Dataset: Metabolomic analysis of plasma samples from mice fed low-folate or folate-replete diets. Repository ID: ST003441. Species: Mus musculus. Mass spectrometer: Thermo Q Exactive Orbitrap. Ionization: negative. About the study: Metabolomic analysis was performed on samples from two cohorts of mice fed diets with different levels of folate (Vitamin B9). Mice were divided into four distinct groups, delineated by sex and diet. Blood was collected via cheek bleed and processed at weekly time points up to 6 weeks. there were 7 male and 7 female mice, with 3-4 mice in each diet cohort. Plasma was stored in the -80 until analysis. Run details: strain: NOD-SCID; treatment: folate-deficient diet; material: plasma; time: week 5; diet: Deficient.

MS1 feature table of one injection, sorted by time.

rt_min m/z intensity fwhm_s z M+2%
4.96 293.079 3.6e4 14 - -
4.96 305.037 2.8e4 20 - -
4.98 425.014 1.6e5 18 - -
4.98 204.064 6.8e4 19 - -
5.00 82.954 2.6e5 9 - -
5.00 327.024 1.7e5 11 1 34
5.00 279.039 1.3e5 18 - -
5.00 84.951 9.1e4 11 - -
5.00 375.160 7.6e4 27 - -
5.00 495.118 5.9e4 13 - -
5.00 424.018 4.8e4 17 - -
5.00 502.991 4.8e4 15 - -
5.00 619.303 4.0e4 18 - -
5.00 77.970 3.0e4 179 - -
5.00 122.025 2.8e4 139 - -
5.00 537.246 2.7e4 14 - -
5.02 173.096 2.6e5 17 1 -
5.02 418.169 2.1e5 14 - -
5.02 351.133 1.4e5 19 1 -
5.02 410.088 1.2e5 14 - -
5.02 164.065 6.5e4 17 - -
5.02 164.066 6.4e4 18 - -
5.02 339.040 6.1e4 24 - -
5.02 481.195 3.6e4 17 - -
5.04 348.065 1.9e5 27 - -
5.04 156.076 1.3e5 18 - -
5.04 265.045 1.1e5 18 - -
5.04 306.058 7.8e4 18 - -
5.04 383.078 4.6e4 20 - -
5.04 269.103 4.3e4 124 - -
5.04 454.151 4.2e4 19 - -
5.04 165.069 4.1e4 14 - -
5.04 90.954 4.0e4 11 - -
5.04 426.016 3.2e4 15 - -
5.04 164.063 2.7e4 23 - -
5.06 433.107 5.8e4 13 - -
5.06 281.036 5.1e4 15 - -
5.06 190.073 5.0e4 23 - -
5.06 709.378 2.8e4 18 - -
5.08 361.161 1.0e5 19 - -
